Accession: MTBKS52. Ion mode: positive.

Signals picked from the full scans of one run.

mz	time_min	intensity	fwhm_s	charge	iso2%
612.149	16.43	5.7e1	10	-	-
556.536	16.43	3.0e1	5	-	-
793.506	16.43	2.5e1	3	-	-
764.654	16.43	1.8e1	6	-	-
639.172	16.43	1.3e1	3	-	-
617.117	16.43	1.2e1	5	-	-
704.650	16.44	3.5e1	4	-	-
136.024	16.44	2.3e1	11	-	-
649.597	16.45	5.2e1	6	-	-
672.603	16.45	3.8e1	4	-	-
526.497	16.46	4.4e1	10	-	-
539.500	16.46	3.0e1	5	-	-
699.580	16.46	2.5e1	5	-	-
338.331	16.46	1.7e1	3	-	-
493.422	16.46	1.6e1	3	-	-
517.417	16.46	1.2e1	3	-	-
476.384	16.46	1.2e1	4	-	-
571.556	16.46	1.1e1	4	-	-
644.562	16.46	5.8e1	12	-	-
621.572	16.46	5.2e1	10	-	-
607.564	16.46	5.0e1	4	-	-
574.505	16.46	4.2e1	6	-	-
534.467	16.46	3.9e1	14	-	-
614.519	16.46	3.9e1	12	-	-
158.971	16.46	2.8e1	2	-	-
528.523	16.46	1.9e1	4	-	-
471.316	16.46	1.9e1	3	-	-
530.429	16.46	1.4e1	4	-	-
397.277	16.46	1.3e1	3	-	-
715.156	16.46	9.1e0	4	-	-
567.523	16.47	4.6e1	6	-	-
548.476	16.47	4.4e1	4	-	-
575.495	16.47	3.5e1	5	-	-
698.602	16.47	3.4e1	8	-	-
600.513	16.47	3.2e1	5	-	-
549.492	16.47	3.1e1	4	-	-
615.103	16.47	2.5e1	11	-	-
184.985	16.47	2.4e1	5	-	-
597.453	16.47	1.8e1	6	-	-
562.491	16.48	4.7e1	5	-	-
635.570	16.48	4.4e1	3	-	-
510.471	16.48	3.7e1	3	1	-
441.277	16.48	3.7e1	4	-	-
598.473	16.48	3.2e1	5	-	-
655.552	16.48	2.3e1	3	-	-
495.444	16.48	1.9e1	6	-	-
541.506	16.48	1.6e1	4	-	-
149.023	16.48	1.4e1	3	-	-
550.498	16.49	5.5e1	6	-	-
676.614	16.49	4.9e1	4	-	-
129.991	16.49	3.4e1	6	-	-
659.563	16.49	3.4e1	7	-	-
710.627	16.49	3.0e1	4	-	-
102.133	16.49	2.7e1	21	-	-
625.619	16.49	2.4e1	5	-	-
613.143	16.49	2.3e1	12	-	-
527.495	16.49	1.9e1	6	-	-
616.097	16.49	1.6e1	9	-	-
640.164	16.49	9.1e0	3	-	-
588.509	16.50	5.1e1	6	-	-
674.610	16.50	4.8e1	8	-	-
574.494	16.50	4.4e1	4	-	-
663.598	16.50	4.2e1	6	-	-
182.190	16.50	3.2e1	17	-	-
229.134	16.50	3.0e1	8	-	-
626.615	16.50	2.7e1	5	-	-
359.224	16.50	1.7e1	3	-	-
814.660	16.50	8.7e0	4	-	-
690.632	16.51	5.1e1	6	-	-
609.559	16.51	4.9e1	6	-	-
536.487	16.51	4.5e1	6	-	-
265.960	16.51	3.9e1	4	-	-
282.215	16.51	1.2e1	7	-	-
688.623	16.51	4.3e1	7	-	-
657.560	16.51	3.6e1	5	-	-
714.626	16.51	2.8e1	3	-	-
703.625	16.51	2.7e1	3	-	-
532.442	16.51	1.9e1	2	-	-
602.526	16.52	5.5e1	13	-	-
666.638	16.52	4.7e1	3	-	-
672.591	16.52	3.8e1	9	-	-
626.567	16.52	3.7e1	4	-	-
629.533	16.52	3.3e1	26	-	-
573.478	16.52	2.5e1	4	-	-
525.496	16.52	2.2e1	8	-	-
630.543	16.53	5.1e1	4	-	-
579.531	16.53	3.9e1	5	-	-
583.566	16.53	2.7e1	9	-	-
215.121	16.53	2.6e1	14	-	-
657.574	16.53	2.5e1	5	-	-
383.265	16.53	1.1e1	4	-	-
549.480	16.54	3.5e1	4	-	-
158.966	16.54	3.2e1	5	-	-
103.961	16.54	2.6e1	9	-	-
571.448	16.54	1.9e1	3	-	-
676.623	16.55	5.6e1	3	-	-
500.493	16.55	1.9e1	11	-	-
186.148	16.55	1.5e1	5	-	-
593.539	16.56	5.5e1	19	-	-
609.574	16.56	3.8e1	6	-	-
146.985	16.56	3.3e1	13	-	-
687.600	16.56	3.0e1	9	-	-
713.620	16.56	2.0e1	5	-	-
684.584	16.57	3.7e1	7	-	-
589.512	16.57	3.4e1	5	-	-
537.480	16.57	3.1e1	3	-	-
600.495	16.57	2.9e1	3	-	-
754.659	16.57	1.6e1	3	-	-
739.595	16.57	1.5e1	3	-	-
553.517	16.57	3.4e1	7	-	-
522.463	16.57	3.3e1	8	-	-
539.496	16.57	3.1e1	6	-	-
730.632	16.57	3.0e1	8	-	-
124.092	16.57	1.4e1	9	-	-
536.479	16.58	5.0e1	8	-	-
647.575	16.58	4.1e1	4	-	-
649.586	16.58	4.0e1	5	-	-
693.627	16.58	2.7e1	4	-	-
487.350	16.58	2.3e1	9	-	-
419.296	16.58	2.1e1	4	-	-
545.446	16.58	1.7e1	4	-	-
751.650	16.58	1.3e1	5	-	-
670.577	16.59	3.4e1	8	-	-
760.695	16.59	1.8e1	4	-	-
726.642	16.59	1.8e1	4	-	-
523.481	16.59	1.8e1	3	-	-
562.492	16.60	5.5e1	4	-	-
623.578	16.60	5.4e1	7	-	-
567.528	16.60	3.8e1	7	-	-
685.590	16.60	2.4e1	5	-	-
709.612	16.60	1.7e1	5	-	-
480.436	16.60	1.6e1	5	-	-
147.936	16.60	1.2e1	9	-	-
265.955	16.61	4.9e1	15	-	-
565.512	16.61	4.1e1	6	-	-
365.879	16.61	1.6e1	6	-	-
184.990	16.61	1.4e1	5	-	-
595.552	16.62	6.0e1	5	-	-
653.540	16.62	3.3e1	4	-	-
764.682	16.62	2.8e1	6	-	-
712.634	16.62	2.7e1	4	-	-
506.437	16.62	2.6e1	9	-	-
572.480	16.62	2.6e1	10	-	-
487.338	16.62	1.7e1	4	-	-
571.536	16.62	1.6e1	4	-	-
226.953	16.62	5.4e1	10	-	-
621.572	16.62	5.3e1	6	-	-
666.612	16.62	4.7e1	3	-	-
645.562	16.62	4.0e1	11	-	-
689.614	16.62	3.8e1	4	-	-
574.492	16.63	4.1e1	7	-	-
534.473	16.63	3.4e1	4	-	-
589.503	16.63	3.4e1	3	-	-
338.324	16.63	2.0e1	3	-	-
591.517	16.64	4.6e1	11	-	-
674.618	16.64	4.4e1	6	-	-
588.502	16.64	3.8e1	3	-	-
273.159	16.64	3.7e1	8	-	-
560.477	16.64	3.5e1	7	-	-
575.501	16.64	3.2e1	2	-	-
569.550	16.64	2.9e1	5	-	-
586.480	16.64	2.7e1	8	-	-
512.492	16.64	2.6e1	10	-	-
102.087	16.64	1.8e1	4	-	-
479.405	16.64	1.1e1	5	-	-
481.439	16.64	8.1e0	4	-	-
686.598	16.65	3.9e1	4	-	-
700.617	16.65	3.5e1	8	-	-
510.465	16.65	3.2e1	5	-	-
559.461	16.65	2.4e1	7	-	-
813.692	16.65	9.1e0	3	-	-
610.565	16.66	4.9e1	4	-	-
524.495	16.66	4.2e1	9	-	-
640.628	16.66	2.7e1	6	-	-
701.611	16.66	2.2e1	2	-	-
279.154	16.67	5.2e1	4	-	-
637.586	16.67	4.7e1	4	-	-
631.556	16.67	4.6e1	10	-	-
619.552	16.67	4.6e1	7	-	-
562.502	16.67	4.5e1	5	-	-
593.550	16.67	3.9e1	8	-	-
588.516	16.67	3.8e1	4	-	-
422.323	16.67	1.5e1	5	-	-
112.018	16.67	1.3e1	6	-	-
555.415	16.67	1.2e1	5	-	-
550.493	16.68	5.2e1	4	-	-
638.614	16.68	4.9e1	8	-	-
663.616	16.68	4.3e1	3	-	-
158.969	16.68	3.1e1	8	-	-
554.402	16.68	1.3e1	4	-	-
624.596	16.68	5.4e1	4	-	-
783.520	16.68	4.6e1	3	1	-
581.543	16.68	4.1e1	4	-	-
654.546	16.68	3.6e1	5	-	-
512.479	16.68	3.5e1	6	-	-
569.542	16.68	2.7e1	7	-	-
612.602	16.68	2.5e1	6	-	-
711.629	16.68	2.2e1	6	-	-
509.441	16.68	1.4e1	4	-	-
371.301	16.69	4.5e1	4	-	-
